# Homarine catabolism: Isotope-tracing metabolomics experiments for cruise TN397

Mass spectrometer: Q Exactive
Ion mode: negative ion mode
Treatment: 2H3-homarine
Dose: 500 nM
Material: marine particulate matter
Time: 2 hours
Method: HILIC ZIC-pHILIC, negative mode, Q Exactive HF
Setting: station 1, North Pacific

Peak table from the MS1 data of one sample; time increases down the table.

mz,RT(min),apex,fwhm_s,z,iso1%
159.0668,14.92,4.5e5,14,-,-
110.0348,14.92,4.3e5,27,-,-
189.0776,14.92,1.7e5,13,-,-
149.0460,14.92,1.6e5,13,-,-
72.9919,14.92,1.5e5,13,-,-
113.0345,14.92,1.4e5,10,-,-
114.0185,14.94,1.9e5,8,-,-
129.0909,14.94,1.3e5,5,-,-
115.0390,14.97,1.5e5,44,-,-
118.9410,14.98,3.8e5,25,-,-
73.0157,15.00,1.3e5,38,-,-
89.0133,15.00,1.2e5,31,-,-
172.0621,15.00,9.9e4,28,-,-
129.0911,15.03,1.3e5,132,-,-
160.0508,15.03,1.2e5,28,-,-
138.0299,15.03,7.1e4,40,-,-
92.0494,15.05,1.6e5,89,-,-
61.0360,15.05,1.3e5,24,-,-
249.9702,15.05,1.2e5,35,-,-
138.0187,15.05,8.4e4,23,-,-
139.0504,15.05,7.8e4,38,-,-
174.0778,15.05,5.7e4,10,-,-
103.9978,15.05,5.4e4,22,-,-
144.0558,15.06,1.4e5,16,-,-
214.0811,15.08,9.8e4,10,-,-
94.0035,15.08,7.8e4,23,-,-
191.0570,15.09,3.9e4,9,-,-
95.0240,15.11,3.6e5,51,-,-
111.0553,15.11,3.0e5,34,-,-
134.0714,15.11,1.3e5,22,-,-
177.0776,15.11,1.2e5,22,-,-
140.0456,15.11,1.2e5,9,-,-
100.0392,15.11,1.1e5,13,-,-
96.9416,15.11,9.3e4,10,-,-
202.0731,15.11,8.3e4,17,-,-
98.0348,15.11,8.3e4,11,-,-
196.8848,15.11,4.8e4,11,-,-
146.0715,15.13,1.2e5,18,-,-
161.0460,15.13,1.2e5,24,-,-
187.0619,15.13,1.1e5,13,-,-
173.0461,15.13,1.0e5,15,-,-
133.0398,15.13,1.0e5,19,-,-
198.0782,15.13,8.5e4,15,-,-
158.0464,15.13,7.9e4,20,-,-
133.0590,15.13,6.7e4,25,-,-
336.8341,15.13,6.4e4,10,-,-
137.0459,15.13,5.5e4,21,-,-
200.0936,15.13,5.4e4,5,-,-
183.0671,15.14,5.2e4,25,-,-
93.0197,15.16,4.8e4,16,-,-
178.0616,15.17,4.7e4,5,-,-
86.0236,15.19,3.4e5,52,-,-
84.0192,15.19,1.4e5,4,-,-
108.0556,15.19,1.1e5,27,-,-
152.0457,15.19,9.9e4,13,-,-
110.0430,15.19,8.6e4,15,-,-
216.0888,15.19,8.5e4,11,-,-
184.0623,15.19,7.8e4,24,-,-
104.0243,15.19,7.3e4,24,-,-
165.0775,15.19,7.2e4,23,-,-
94.0399,15.19,7.0e4,8,-,-
185.0826,15.19,5.1e4,36,-,-
112.0141,15.19,4.7e4,33,-,-
154.0613,15.21,4.3e4,19,-,-
176.0824,15.21,4.0e4,9,-,-
128.9669,15.22,1.0e5,14,-,-
212.2356,15.22,4.3e4,8,-,-
97.0103,15.24,5.1e4,7,-,-
132.0194,15.24,4.3e4,14,-,-
151.0505,15.24,4.2e4,17,-,-
124.0399,15.24,4.1e4,18,-,-
135.9700,15.25,5.0e4,7,-,-
147.0303,15.25,4.4e4,23,-,-
93.0276,15.25,4.2e4,8,-,-
115.0502,15.25,3.9e4,32,-,-
103.0389,15.29,3.8e4,16,-,-
119.0240,15.30,1.2e5,29,-,-
92.9588,15.30,8.6e4,139,-,-
115.0291,15.30,6.2e4,13,-,-
210.0782,15.30,6.1e4,11,-,-
156.0559,15.30,6.0e4,11,-,-
178.0615,15.30,5.3e4,10,-,-
188.0572,15.30,5.2e4,18,-,-
61.0430,15.30,4.3e4,7,-,-
108.0445,15.30,4.1e4,10,-,-
146.0350,15.32,1.1e5,5,-,-
120.0193,15.32,8.1e4,38,-,-
201.0778,15.32,6.0e4,25,-,-
146.0543,15.32,4.9e4,17,-,-
200.0937,15.32,4.8e4,10,-,-
172.0067,15.32,4.2e4,6,-,-
143.0354,15.32,3.9e4,13,-,-
97.9720,15.33,5.9e4,20,-,-
110.0236,15.33,5.3e4,41,-,-
176.9319,15.35,6.9e4,63,-,-
71.0127,15.35,5.3e4,50,-,-
115.0057,15.35,4.4e4,8,-,-
191.0932,15.35,4.4e4,10,-,-
148.0619,15.36,5.8e4,8,-,-
256.8768,15.36,5.7e4,45,-,-
149.0541,15.36,4.2e4,11,-,-
166.0536,15.41,1.4e5,192,-,-
274.8876,15.41,3.9e4,11,-,-
100.0029,15.43,5.9e4,41,-,-
117.0446,15.43,4.7e4,7,-,-
93.0002,15.44,5.7e4,24,-,-
227.0575,15.44,3.8e4,26,-,-
214.0804,15.46,8.2e4,15,-,-
215.0095,15.46,4.7e4,9,-,-
134.8935,15.46,4.3e4,11,-,-
195.9309,15.46,4.2e4,43,-,-
336.8341,15.48,5.4e4,19,-,-
135.0302,15.51,7.8e4,10,-,-
107.0370,15.51,5.5e4,17,-,-
156.0559,15.51,4.4e4,12,-,-
95.9790,15.54,1.6e5,216,-,-
61.0358,15.54,1.1e5,15,-,-
122.0349,15.55,3.6e5,8,-,-
116.9275,15.55,2.7e5,26,-,-
123.0553,15.55,2.6e5,12,-,-
93.0083,15.55,2.5e5,10,-,-
138.0663,15.55,1.5e5,19,-,-
96.0556,15.55,1.3e5,40,-,-
164.0458,15.55,7.9e4,35,-,-
135.0667,15.55,5.7e4,30,-,-
165.0774,15.55,5.3e4,10,-,-
159.0305,15.55,4.8e4,8,-,-
132.0194,15.55,4.7e4,10,-,-
151.0505,15.55,4.0e4,8,-,-
76.9868,15.57,2.5e5,4,-,-
111.0189,15.57,1.4e5,24,-,-
158.0715,15.57,5.9e4,8,-,-
183.0671,15.57,4.4e4,9,-,-
94.0399,15.57,4.3e4,19,-,-
191.0570,15.57,3.8e4,8,-,-
61.0271,15.60,6.2e4,12,-,-
237.1242,15.60,4.4e4,56,-,-
225.0890,15.62,4.0e4,9,-,-
240.8708,15.63,6.9e4,22,-,-
117.0909,15.63,5.1e4,25,-,-
115.0754,15.68,3.8e5,23,1,9
175.0242,15.68,1.2e5,10,-,-
171.1383,15.68,5.5e4,60,-,-
234.8720,15.68,5.3e4,30,-,-
93.0334,15.70,2.5e5,195,-,-
237.8710,15.75,5.5e4,29,-,-
94.9631,15.76,3.9e4,7,-,-
61.0269,15.79,8.5e4,25,-,-
96.9700,15.79,4.4e4,9,-,-
194.9303,15.81,1.0e5,35,-,-
210.9079,15.81,5.4e4,51,-,-
196.9275,15.84,4.1e4,28,-,-
211.9117,15.84,3.7e4,14,-,-
132.0557,15.86,4.0e5,5,-,-
136.0507,15.86,2.7e5,7,-,-
145.0511,15.86,2.7e5,5,-,-
163.0617,15.86,2.2e5,4,-,-
122.0349,15.86,2.0e5,5,-,-
138.0663,15.86,1.3e5,6,-,-
186.0779,15.86,7.3e4,6,-,-
160.0508,15.86,5.3e4,5,-,-
94.9919,15.87,4.0e4,33,-,-
97.9720,15.89,4.6e4,61,-,-
133.9841,15.92,9.3e4,34,-,-
102.9875,15.92,3.9e4,58,-,-
99.9246,15.94,5.1e4,14,-,-
252.9211,15.95,5.2e4,49,-,-
91.0389,15.95,4.9e4,113,-,-
61.0368,15.97,7.0e4,11,-,-
61.0359,16.00,1.0e5,23,-,-
122.0348,16.01,1.0e5,4,-,-
116.0787,16.01,4.2e4,19,-,-
80.0107,16.03,4.1e4,16,-,-
134.8937,16.06,2.5e5,4,-,-
122.0348,16.06,1.5e5,4,-,-
136.8907,16.06,1.0e5,4,-,-
61.0087,16.06,3.7e4,7,-,-
212.2355,16.17,3.8e4,13,-,-
115.0754,16.19,3.9e5,52,-,-
96.9704,16.19,4.0e4,17,-,-
93.0194,16.21,4.0e4,14,-,-
115.0138,16.24,5.0e4,18,-,-
164.0822,16.24,4.9e4,10,-,-
135.0666,16.24,4.6e4,27,-,-
61.0271,16.25,6.2e4,11,-,-
93.0002,16.27,4.8e4,27,-,-
161.0825,16.27,4.8e4,21,-,-
107.0370,16.27,4.0e4,16,-,-
76.0028,16.29,8.3e4,26,-,-
166.0614,16.29,6.9e4,16,-,-
202.0730,16.29,6.1e4,19,-,-
174.0665,16.29,5.1e4,9,-,-
164.0458,16.29,4.5e4,32,-,-
160.0621,16.29,4.4e4,8,-,-
210.0783,16.29,4.3e4,8,-,-
184.0623,16.29,4.3e4,24,-,-
61.0430,16.29,4.0e4,32,-,-
113.0233,16.30,3.9e4,7,-,-
122.0348,16.32,3.1e5,9,-,-
76.9868,16.32,2.7e5,5,-,-
110.0349,16.32,2.5e5,24,-,-
108.0192,16.32,2.3e5,8,-,-
65.9974,16.32,1.7e5,8,-,-
186.0779,16.32,1.3e5,9,-,-
69.0082,16.32,1.2e5,11,-,-
149.0460,16.32,1.2e5,17,-,-
172.0621,16.32,1.1e5,14,-,-
108.0556,16.32,1.1e5,8,-,-
84.0191,16.32,1.1e5,14,-,-
104.0243,16.32,6.2e4,13,-,-
216.0889,16.32,6.0e4,22,-,-
133.0591,16.32,5.5e4,20,-,-
94.0035,16.32,5.1e4,19,-,-
165.0775,16.32,5.0e4,10,-,-
95.0602,16.32,4.2e4,9,-,-
151.0505,16.32,4.1e4,24,-,-
142.0401,16.32,4.1e4,13,-,-
174.0779,16.32,3.9e4,8,-,-
66.0085,16.33,3.0e5,9,-,-
124.0506,16.33,2.4e5,22,-,-
61.0017,16.33,2.1e5,6,-,-
61.0267,16.33,7.4e4,17,-,-
215.0094,16.33,4.8e4,19,-,-
61.1154,16.35,2.0e5,8,-,-
228.0696,16.35,4.8e4,49,-,-
149.9619,16.35,3.6e4,9,-,-
135.9441,16.36,1.7e5,95,-,-
117.0910,16.38,5.5e4,180,-,-
204.0885,16.38,4.2e4,11,-,-
136.8907,16.38,3.6e4,22,-,-
61.0171,16.41,3.4e5,21,-,-
61.0095,16.44,4.9e4,7,-,-
68.0242,16.44,4.2e4,11,-,-
211.9120,16.46,5.0e4,8,-,-
212.2353,16.47,3.9e4,8,-,-
198.0781,16.49,6.8e4,8,-,-
151.0505,16.49,4.4e4,9,-,-
237.1242,16.49,4.0e4,17,-,-
85.0283,16.50,9.1e4,27,-,-
190.0728,16.50,5.7e4,35,-,-
172.9572,16.50,5.0e4,49,-,-
178.0613,16.50,4.9e4,4,-,-
119.0604,16.50,4.7e4,23,-,-
199.1699,16.50,4.2e4,38,-,-
112.0141,16.50,3.7e4,12,-,-
88.0392,16.52,3.7e4,11,-,-
61.0270,16.55,8.4e4,41,-,-
103.0389,16.60,4.4e4,15,-,-
198.9557,16.60,3.7e4,14,-,-
97.9720,16.64,5.6e4,18,-,-
227.0575,16.64,3.8e4,15,-,-
208.9495,16.64,3.6e4,11,-,-
115.0390,16.68,1.2e5,17,-,-
214.0804,16.68,1.0e5,57,-,-
237.1241,16.68,3.7e4,11,-,-
61.0041,16.69,6.8e4,48,-,-
112.0141,16.69,4.8e4,59,-,-
93.0194,16.69,4.7e4,24,-,-
116.0786,16.71,3.7e4,5,-,-
165.0774,16.72,5.5e4,23,-,-
122.0349,16.74,2.7e5,11,-,-
121.0285,16.74,1.9e5,117,-,-
108.0386,16.74,6.7e4,52,-,-
150.0300,16.74,5.4e4,12,-,-
201.0779,16.74,4.8e4,6,-,-
66.0085,16.75,2.8e5,6,-,-
76.9868,16.75,2.6e5,6,-,-
198.0781,16.75,6.7e4,20,-,-
73.0157,16.75,6.3e4,43,-,-
119.0604,16.75,6.2e4,9,-,-
116.0342,16.75,4.8e4,60,-,-
80.0106,16.75,4.7e4,7,-,-
178.0615,16.75,4.7e4,9,-,-
95.0603,16.75,3.8e4,25,-,-
211.9118,16.78,6.6e4,20,-,-
212.2353,16.78,4.8e4,5,-,-
133.0590,16.78,3.8e4,17,-,-
210.0591,16.80,1.1e5,28,-,-
158.0464,16.80,4.2e4,13,-,-
199.1699,16.81,4.1e4,13,-,-
146.0544,16.81,3.6e4,7,-,-
157.0112,16.89,6.3e4,13,-,-
93.0002,16.89,5.4e4,41,-,-
283.6373,16.89,3.7e4,45,-,-
110.0236,16.92,6.4e4,32,-,-
122.0348,16.94,2.4e5,4,-,-
71.0127,16.94,6.2e4,63,-,-
115.0026,16.94,3.7e4,11,-,-
114.9329,16.95,7.6e4,12,-,-
124.0505,16.97,1.8e5,12,-,-
61.0170,16.99,4.4e5,4,-,-
115.0754,16.99,3.5e5,18,-,-
134.8936,16.99,3.3e5,6,-,-
98.9547,16.99,1.0e5,5,-,-
136.8907,16.99,1.0e5,10,-,-
158.0157,16.99,3.6e4,7,-,-
194.9054,17.00,1.9e5,49,-,-
61.0266,17.00,8.4e4,11,-,-
118.9258,17.00,5.7e4,11,-,-
66.0085,17.02,4.4e5,17,-,-
76.9868,17.02,4.2e5,7,-,-
124.0505,17.02,2.6e5,8,-,-
117.9276,17.02,1.9e5,23,-,-
104.0243,17.02,1.0e5,14,-,-
73.0157,17.02,8.4e4,27,-,-
161.0825,17.02,8.2e4,8,-,-
112.0393,17.02,7.2e4,21,-,-
99.9246,17.02,5.8e4,12,-,-
126.0299,17.02,5.2e4,27,-,-
107.0370,17.02,5.0e4,19,-,-
83.9930,17.02,3.6e4,8,-,-
162.0777,17.02,3.6e4,6,-,-
79.0289,17.05,5.7e4,20,-,-
120.0556,17.06,3.5e5,22,-,-
193.0727,17.06,4.4e4,16,-,-
97.9720,17.06,3.8e4,12,-,-
136.0506,17.08,4.2e5,25,-,-
134.0350,17.08,3.5e5,10,-,-
95.0239,17.08,3.4e5,25,-,-
110.0349,17.08,2.8e5,25,-,-
118.0400,17.08,2.6e5,25,-,-
93.0082,17.08,2.5e5,17,-,-
108.0192,17.08,2.5e5,6,-,-
111.0553,17.08,2.5e5,30,-,-
159.0668,17.08,2.3e5,15,-,-
171.0669,17.08,2.1e5,22,-,-
147.0667,17.08,1.6e5,15,-,-
144.0558,17.08,1.3e5,7,-,-
111.0189,17.08,1.3e5,32,-,-
96.0556,17.08,1.1e5,25,-,-
137.0347,17.08,1.1e5,24,-,-
96.0080,17.08,1.1e5,23,-,-
134.0714,17.08,1.0e5,12,-,-
172.0621,17.08,9.9e4,7,-,-
94.0287,17.08,9.8e4,46,-,-
138.0299,17.08,9.3e4,17,-,-
94.0035,17.08,9.0e4,14,-,-
134.9598,17.08,7.2e4,29,-,-
216.0888,17.08,6.4e4,15,-,-
61.0271,17.08,6.2e4,5,-,-
188.0573,17.08,6.1e4,8,-,-
94.0399,17.08,6.0e4,17,-,-
210.0782,17.08,5.9e4,10,-,-
178.0614,17.08,5.7e4,13,-,-
159.0303,17.08,5.4e4,10,-,-
148.0620,17.08,5.2e4,8,-,-
147.0304,17.08,4.6e4,19,-,-
156.0559,17.08,4.1e4,17,-,-
152.0457,17.09,9.8e4,10,-,-
187.0619,17.09,9.7e4,15,-,-
117.0447,17.09,5.0e4,8,-,-
143.0353,17.09,4.7e4,16,-,-
208.9495,17.09,4.1e4,17,-,-
164.0822,17.12,5.0e4,35,-,-
191.0932,17.12,4.8e4,15,-,-
132.0193,17.12,3.6e4,15,-,-
92.0494,17.14,1.4e5,58,-,-
142.0401,17.14,4.1e4,33,-,-
209.0087,17.16,2.5e5,10,-,-
165.0774,17.17,6.8e4,24,-,-
133.0590,17.17,6.1e4,16,-,-
151.0616,17.17,5.3e4,12,-,-
215.0094,17.17,4.6e4,52,-,-
156.9423,17.17,4.1e4,47,-,-
131.0353,17.19,4.5e5,17,-,-
82.0286,17.19,4.3e5,10,-,-
148.0507,17.19,4.1e5,22,-,-
105.0447,17.19,4.1e5,25,-,-
163.0617,17.19,3.3e5,7,-,-
90.0086,17.19,3.2e5,12,-,-
76.9868,17.19,2.9e5,8,-,-
133.0509,17.19,2.9e5,22,-,-
124.0505,17.19,2.9e5,11,-,-
130.0400,17.19,2.8e5,25,-,-
123.0553,17.19,2.8e5,29,-,-
107.0239,17.19,2.7e5,17,-,-
97.0396,17.19,2.6e5,40,-,-
150.0664,17.19,2.4e5,26,-,-
157.0511,17.19,2.3e5,25,-,-
65.9973,17.19,1.9e5,23,-,-
121.0397,17.19,1.9e5,17,-,-
61.1152,17.19,1.8e5,9,-,-
149.0460,17.19,1.7e5,9,-,-
125.0346,17.19,1.6e5,9,-,-
138.0664,17.19,1.5e5,25,-,-
162.0665,17.19,1.4e5,42,-,-
189.0776,17.19,1.3e5,17,-,-
113.0345,17.19,1.2e5,7,-,-
119.0240,17.19,1.2e5,33,-,-
146.0714,17.19,1.0e5,14,-,-
161.0460,17.19,1.0e5,20,-,-
173.0825,17.19,1.0e5,5,-,-
127.0502,17.19,9.1e4,15,-,-
202.0730,17.19,9.0e4,28,-,-
137.0458,17.19,8.5e4,12,-,-
123.0189,17.19,7.5e4,15,-,-
135.0666,17.19,7.1e4,18,-,-
158.0464,17.19,7.0e4,17,-,-
184.0623,17.19,5.8e4,27,-,-
100.0029,17.19,5.8e4,96,-,-
